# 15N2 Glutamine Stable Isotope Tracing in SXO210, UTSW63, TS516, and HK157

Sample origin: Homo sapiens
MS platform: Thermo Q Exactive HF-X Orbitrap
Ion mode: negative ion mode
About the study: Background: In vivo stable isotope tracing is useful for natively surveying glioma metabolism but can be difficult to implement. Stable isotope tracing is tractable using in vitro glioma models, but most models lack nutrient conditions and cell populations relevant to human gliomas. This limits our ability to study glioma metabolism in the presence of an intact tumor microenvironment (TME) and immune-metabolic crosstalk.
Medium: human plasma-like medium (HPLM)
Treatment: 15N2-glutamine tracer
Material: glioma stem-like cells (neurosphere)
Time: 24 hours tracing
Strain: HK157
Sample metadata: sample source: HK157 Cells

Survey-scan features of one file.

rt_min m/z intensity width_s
13.49 231.063 4.1e4 12
13.53 156.991 6.3e5 9
13.53 142.020 1.2e5 243
13.55 217.030 2.3e5 8
13.55 131.083 1.1e5 23
13.55 309.171 4.6e4 84
13.55 195.087 3.7e4 13
13.57 392.918 1.2e5 98
13.57 168.985 8.8e4 32
13.57 384.829 6.1e4 51
13.57 224.837 5.7e4 7
13.59 141.048 4.9e4 60
13.59 354.922 3.9e4 83
13.61 238.892 2.0e5 10
13.61 109.041 4.2e4 67
13.61 101.080 3.7e4 97
13.63 156.991 7.0e5 8
13.63 99.009 4.7e4 34
13.63 101.042 3.6e4 30
13.65 136.015 6.0e5 18
13.69 168.986 1.0e5 32
13.72 99.006 4.9e5 54
13.72 410.929 7.2e4 65
13.72 134.046 6.0e4 32
13.74 217.030 2.1e5 12
13.74 384.986 5.2e4 25
13.74 312.911 4.0e4 51
13.76 156.991 6.4e5 5
13.76 94.993 4.5e5 68
13.76 385.110 6.4e4 35
13.76 112.052 4.0e4 16
13.76 392.864 3.6e4 77
13.80 334.969 4.5e4 78
13.82 194.910 5.6e4 28
13.82 310.902 4.6e4 140
13.82 408.907 3.8e4 75
13.84 299.002 6.6e4 141
13.84 378.880 4.1e4 48
13.88 94.993 4.4e5 8
13.88 408.892 4.3e4 69
13.88 73.018 3.8e4 113
13.88 126.905 3.8e4 88
13.90 235.954 1.3e5 127
13.90 170.997 4.1e4 107
13.92 122.025 7.9e4 57
13.92 370.936 6.6e4 76
13.94 76.970 1.1e5 61
13.94 556.870 7.9e4 100
13.94 550.862 5.8e4 46
13.96 434.928 6.2e4 123
13.96 141.049 4.4e4 27
13.96 378.933 3.8e4 92
13.98 121.031 1.4e5 167
13.98 305.023 4.6e4 79
14.00 94.993 5.0e5 14
14.00 330.922 1.3e5 154
14.00 168.985 7.8e4 6
14.02 172.970 3.4e5 159
14.02 310.915 2.8e5 160
14.02 217.030 2.3e5 23
14.02 311.914 5.2e4 129
14.04 136.015 6.2e5 22
14.04 180.018 1.1e5 89
14.04 139.007 5.4e4 39
14.04 238.994 5.3e4 57
14.04 178.973 3.7e4 20
14.05 156.991 7.1e5 19
14.07 327.182 6.0e4 133
14.07 146.987 4.1e4 65
14.07 362.907 3.6e4 57
14.09 194.910 4.3e4 20
14.11 75.009 1.9e5 342
14.11 124.040 7.3e4 70
14.15 250.948 5.4e5 159
14.17 223.020 9.1e4 199
14.17 654.847 3.7e4 104
14.19 256.992 3.3e5 136
14.19 154.960 2.2e5 151
14.19 384.960 8.7e4 13
14.19 330.930 4.1e4 21
14.19 73.041 3.6e4 50
14.21 292.904 6.4e4 34
14.23 232.937 1.3e5 131
14.23 120.035 3.5e4 92
14.25 407.902 2.7e5 131
14.25 292.959 2.2e5 144
14.25 201.026 1.4e5 220
14.25 490.841 8.0e4 103
14.25 263.036 6.3e4 81
14.25 224.837 6.1e4 30
14.25 488.906 4.7e4 26
14.25 566.841 3.9e4 30
14.27 119.037 3.8e4 12
14.29 179.010 4.1e4 55
14.31 156.991 6.2e5 8
14.31 572.844 1.0e5 100
14.31 534.888 4.9e4 63
14.33 214.981 4.2e5 137
14.33 474.867 1.1e5 96
14.33 412.863 6.1e4 96
